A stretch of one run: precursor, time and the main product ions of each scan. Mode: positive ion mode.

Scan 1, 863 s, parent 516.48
peak_mz,rel. int.
199.19,29.2
237.10,11.9
249.53,8.9
261.11,7.9
274.30,8.3
299.23,9.6
300.41,18.6
305.48,9.6
309.10,11.5
338.33,9.0
340.42,7.3
343.69,38.9
349.37,14.8
354.02,8.6
360.31,11.9
365.40,9.9
384.30,12.5
395.13,23.7
399.98,7.3
401.70,19.1
403.33,14.5
415.54,19.0
429.06,6.0
429.87,5.9
433.51,9.6
455.01,27.7
459.60,7.3
472.36,34.7
473.06,9.7
481.20,13.9
487.73,16.2
489.28,19.8
494.17,24.4
498.68,100.0
501.93,7.4
507.39,20.4

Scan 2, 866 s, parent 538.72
peak_mz,rel. int.
195.31,10.0
199.17,12.2
254.36,4.0
262.26,5.0
282.17,9.7
283.18,13.5
320.20,6.9
323.28,12.2
370.67,9.3
377.42,4.6
400.58,12.3
407.49,9.8
421.70,11.0
436.56,8.2
444.87,15.5
448.31,5.0
465.17,5.3
471.18,11.7
479.26,3.8
481.46,100.0
483.16,7.6
493.32,4.6
494.80,16.6
495.65,4.7
505.34,8.2
506.25,3.3
507.90,4.8
509.46,82.1
516.61,3.2
518.29,10.1
519.40,9.1
520.55,24.5
521.21,22.3
521.82,4.6
523.56,14.3
538.60,38.1

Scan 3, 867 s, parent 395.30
peak_mz,rel. int.
169.22,4.3
185.01,13.9
197.10,3.9
203.00,100.0
229.46,6.3
232.07,3.2
233.06,33.0
249.29,22.2
249.98,2.4
275.24,13.4
283.37,3.0
289.95,8.6
307.12,5.5
307.99,2.4
311.53,5.3
321.08,4.1
322.42,8.5
323.11,5.1
325.55,6.1
326.84,11.9
333.24,11.7
334.31,10.9
335.26,8.8
336.29,8.8
339.61,15.1
349.55,8.6
351.44,8.6
353.94,11.4
359.34,6.1
361.15,14.0
363.26,3.2
365.33,6.9
367.57,25.7
377.30,38.7
380.48,6.7
395.33,65.5

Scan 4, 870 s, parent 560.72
peak_mz,rel. int.
201.05,4.9
209.72,4.9
221.16,4.9
284.53,4.4
334.72,4.2
343.41,11.2
351.25,4.4
353.33,6.7
362.33,11.3
381.27,5.6
399.36,100.0
404.40,10.3
425.07,4.5
437.58,7.8
444.03,8.3
449.33,5.6
452.61,6.8
459.54,15.2
460.38,12.5
481.61,5.7
486.77,12.2
489.55,10.6
490.41,11.7
498.11,6.6
503.93,6.6
522.33,5.1
524.57,8.7
525.61,26.4
530.89,5.9
536.95,9.4
542.78,33.3
545.58,6.7
549.70,5.7
551.04,20.4
552.03,21.2
560.67,44.0

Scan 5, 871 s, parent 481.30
peak_mz,rel. int.
318.19,15.5
319.28,100.0
396.48,3.2
437.36,3.1
463.41,6.1
481.44,18.5

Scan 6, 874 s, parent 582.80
peak_mz,rel. int.
177.15,9.1
247.31,3.2
287.19,5.0
352.07,5.1
355.35,2.2
359.26,2.7
365.58,6.3
366.20,5.4
395.26,2.6
401.63,2.1
405.28,2.4
421.47,7.0
449.45,5.7
450.78,4.7
463.56,13.0
492.61,3.0
495.79,5.3
503.47,7.8
506.36,8.5
508.33,3.3
519.33,8.1
522.77,5.1
525.33,34.1
538.30,3.7
539.46,8.9
541.31,5.1
549.12,3.9
553.44,3.1
555.70,3.9
561.04,9.9
561.68,4.7
562.88,19.0
565.02,12.8
573.44,9.1
576.30,11.9
582.66,100.0

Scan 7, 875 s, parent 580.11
peak_mz,rel. int.
166.13,10.3
177.13,20.6
187.97,7.6
210.19,29.9
221.02,13.5
232.14,42.8
253.00,8.4
254.14,58.2
261.27,12.1
276.03,59.5
287.26,8.3
289.04,11.0
298.10,16.8
320.05,14.4
341.91,10.4
349.24,13.8
393.27,7.1
394.50,10.5
419.69,6.9
429.36,10.3
437.36,7.8
438.75,8.7
441.62,11.3
452.20,13.8
474.28,9.4
489.46,10.9
505.69,8.2
507.58,7.2
521.57,7.8
526.52,6.3
527.27,18.8
549.32,33.0
562.40,26.8
571.29,100.0
572.06,13.6
579.76,7.9

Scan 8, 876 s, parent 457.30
peak_mz,rel. int.
265.08,2.1
271.34,3.6
295.04,25.2
321.40,2.4
339.28,90.8
340.16,10.4
341.53,2.3
355.41,2.4
365.21,100.0
366.29,12.2
383.24,70.6
384.31,6.3
390.20,2.1
439.24,55.8
440.30,5.5
448.19,3.8
448.94,3.5
457.36,19.0

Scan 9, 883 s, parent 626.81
peak_mz,rel. int.
176.97,9.6
188.22,9.7
221.10,6.7
245.15,7.0
321.62,5.3
363.46,4.6
364.90,5.8
371.49,3.6
425.48,6.0
441.71,4.9
449.24,4.3
456.64,5.4
464.61,4.2
471.38,3.4
494.27,3.7
511.47,14.0
537.46,4.3
545.35,4.8
551.87,3.8
569.54,32.3
572.45,5.3
573.84,3.4
582.51,6.1
583.19,6.4
586.96,5.0
591.66,5.5
592.51,6.6
595.57,4.6
597.69,7.1
602.36,3.3
604.45,3.3
606.80,9.7
608.38,8.5
609.72,17.9
617.53,3.3
626.66,100.0

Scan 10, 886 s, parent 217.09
peak_mz,rel. int.
129.98,3.0
171.03,16.1
189.04,100.0
199.07,15.3

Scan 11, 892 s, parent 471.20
peak_mz,rel. int.
177.04,2.9
199.09,100.0
205.02,10.9
217.15,2.2
277.04,15.7
295.01,84.5
309.16,12.8
386.09,2.2
453.24,10.3

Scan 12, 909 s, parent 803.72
peak_mz,rel. int.
525.53,4.5
567.59,6.2
585.54,78.0
639.71,8.0
641.65,2.6
671.59,4.0
681.70,4.5
699.69,46.3
717.69,6.6
725.67,7.2
741.65,9.4
743.57,14.0
759.65,100.0
767.64,5.0
785.65,55.6

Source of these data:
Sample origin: Actaea racemosa
Instrument: LTQ XL
Material: leaf extract
Study: Analysis of botanicals and botanical supplements by LC-MS/MS-based molecular networking: approaches for annotating plant metabolites and authentication
